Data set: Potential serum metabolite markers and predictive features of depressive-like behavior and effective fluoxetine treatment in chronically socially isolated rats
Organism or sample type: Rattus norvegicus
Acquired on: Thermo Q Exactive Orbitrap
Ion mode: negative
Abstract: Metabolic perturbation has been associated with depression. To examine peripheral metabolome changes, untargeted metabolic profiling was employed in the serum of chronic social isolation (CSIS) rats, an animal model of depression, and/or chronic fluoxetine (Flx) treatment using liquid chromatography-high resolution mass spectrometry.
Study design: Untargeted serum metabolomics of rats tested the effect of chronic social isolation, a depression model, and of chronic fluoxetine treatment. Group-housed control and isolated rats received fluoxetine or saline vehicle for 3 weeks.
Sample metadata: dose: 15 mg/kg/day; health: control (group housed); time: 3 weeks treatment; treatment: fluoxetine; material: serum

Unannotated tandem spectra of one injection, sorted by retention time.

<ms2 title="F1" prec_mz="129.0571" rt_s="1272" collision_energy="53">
<mass>54.208 60.618 84.944</mass>
<I>274 321 1000</I>
</ms2>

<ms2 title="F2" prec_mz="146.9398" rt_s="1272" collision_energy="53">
<mass>58.959 61.988 65.916 74.942 89.025 90.972 102.950</mass>
<I>65 1000 41 40 85 54 70</I>
</ms2>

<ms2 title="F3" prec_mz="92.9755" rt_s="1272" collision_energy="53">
<mass>52.012 52.182 55.585 59.542 59.787 65.420 68.957 84.592</mass>
<I>737 774 1000 780 809 927 996 951</I>
</ms2>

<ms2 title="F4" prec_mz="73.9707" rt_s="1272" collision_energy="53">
<mass>53.966 56.056 69.291 71.102</mass>
<I>929 786 896 1000</I>
</ms2>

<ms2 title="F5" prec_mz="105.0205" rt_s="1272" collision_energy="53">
<mass>58.519 64.305 67.464 82.480 88.510 90.907</mass>
<I>849 801 813 902 962 1000</I>
</ms2>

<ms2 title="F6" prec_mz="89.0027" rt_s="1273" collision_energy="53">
<mass>71.014 87.009</mass>
<I>1000 666</I>
</ms2>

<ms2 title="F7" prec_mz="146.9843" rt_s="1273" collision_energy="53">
<mass>50.094 53.884 59.100 61.988 73.412 85.917 89.025 114.612</mass>
<I>34 35 39 1000 42 44 105 49</I>
</ms2>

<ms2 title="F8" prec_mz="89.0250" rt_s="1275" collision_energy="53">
<mass>71.014 87.009 89.025</mass>
<I>24 18 1000</I>
</ms2>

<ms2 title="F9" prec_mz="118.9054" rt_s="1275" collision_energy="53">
<mass>56.636 63.297 65.561 66.177 71.355 71.360 74.223 97.073 112.705</mass>
<I>866 791 788 727 945 828 847 1000 922</I>
</ms2>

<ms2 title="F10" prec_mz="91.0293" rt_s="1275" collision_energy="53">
<mass>59.248 63.930 72.938 82.159 91.029</mass>
<I>285 280 326 295 1000</I>
</ms2>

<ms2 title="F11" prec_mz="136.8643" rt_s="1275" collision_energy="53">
<mass>57.737 60.180 69.413 90.440 93.036 112.577 136.864</mass>
<I>166 160 187 179 686 190 1000</I>
</ms2>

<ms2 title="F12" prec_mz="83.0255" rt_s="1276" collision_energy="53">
<mass>75.076 83.026</mass>
<I>415 1000</I>
</ms2>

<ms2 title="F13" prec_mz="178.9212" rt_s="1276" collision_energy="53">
<mass>61.292 63.956 76.338 97.667 106.554 122.897</mass>
<I>837 869 882 819 901 1000</I>
</ms2>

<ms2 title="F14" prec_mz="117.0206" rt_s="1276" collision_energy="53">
<mass>99.927 105.943 111.989</mass>
<I>1000 316 312</I>
</ms2>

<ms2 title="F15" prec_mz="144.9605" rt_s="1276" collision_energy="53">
<mass>52.339 58.041 79.699 87.926 95.158 128.524 140.434</mass>
<I>829 708 784 853 869 902 1000</I>
</ms2>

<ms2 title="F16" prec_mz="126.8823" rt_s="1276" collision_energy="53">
<mass>82.947</mass>
<I>1000</I>
</ms2>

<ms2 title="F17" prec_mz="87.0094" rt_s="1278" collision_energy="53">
<mass>56.060 60.729 78.384 83.728 87.010</mass>
<I>222 287 250 271 1000</I>
</ms2>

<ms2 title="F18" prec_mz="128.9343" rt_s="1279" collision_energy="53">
<mass>52.095 52.249 60.103 84.944</mass>
<I>475 371 469 1000</I>
</ms2>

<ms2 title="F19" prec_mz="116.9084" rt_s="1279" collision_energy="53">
<mass>71.050 73.030 99.927 103.960</mass>
<I>544 496 1000 420</I>
</ms2>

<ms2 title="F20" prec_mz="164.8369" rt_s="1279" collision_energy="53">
<mass>59.441 60.916 63.487 64.194 65.298 69.108 71.971 79.529 97.669 115.377 164.837</mass>
<I>526 466 500 523 562 535 495 598 576 579 1000</I>
</ms2>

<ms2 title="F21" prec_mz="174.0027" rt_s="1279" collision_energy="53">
<mass>53.540 61.988 74.509 77.561 78.901 81.507</mass>
<I>59 1000 53 64 62 62</I>
</ms2>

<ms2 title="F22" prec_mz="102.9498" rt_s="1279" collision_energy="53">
<mass>57.034 59.014 67.991 73.030</mass>
<I>411 1000 216 712</I>
</ms2>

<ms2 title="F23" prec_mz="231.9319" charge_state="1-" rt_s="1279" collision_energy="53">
<mass>100.188 111.273</mass>
<I>942 1000</I>
</ms2>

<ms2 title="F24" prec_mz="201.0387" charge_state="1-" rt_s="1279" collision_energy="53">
<mass>52.976 89.025 151.128 151.141</mass>
<I>214 1000 197 214</I>
</ms2>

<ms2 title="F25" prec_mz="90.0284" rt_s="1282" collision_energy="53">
<mass>52.685 53.740 59.840 67.677 70.882 75.411 90.028</mass>
<I>43 52 48 48 43 53 1000</I>
</ms2>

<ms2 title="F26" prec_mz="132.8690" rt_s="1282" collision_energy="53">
<mass>56.173 58.000 64.807 130.389 132.869</mass>
<I>71 85 88 83 1000</I>
</ms2>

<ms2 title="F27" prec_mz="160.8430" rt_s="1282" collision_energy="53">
<mass>51.824 59.751 73.030 84.722 101.417 109.183 137.503 160.843</mass>
<I>167 185 311 191 179 211 203 1000</I>
</ms2>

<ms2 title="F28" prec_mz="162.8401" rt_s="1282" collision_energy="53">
<mass>52.193 54.071 56.400 57.746 83.505 91.973 162.840</mass>
<I>119 139 113 108 146 158 1000</I>
</ms2>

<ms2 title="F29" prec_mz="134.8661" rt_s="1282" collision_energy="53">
<mass>61.926 61.990 105.130 115.024 134.867</mass>
<I>62 72 86 72 1000</I>
</ms2>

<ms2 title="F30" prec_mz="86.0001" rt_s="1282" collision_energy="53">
<mass>59.603 73.565 78.186 86.000</mass>
<I>489 547 567 1000</I>
</ms2>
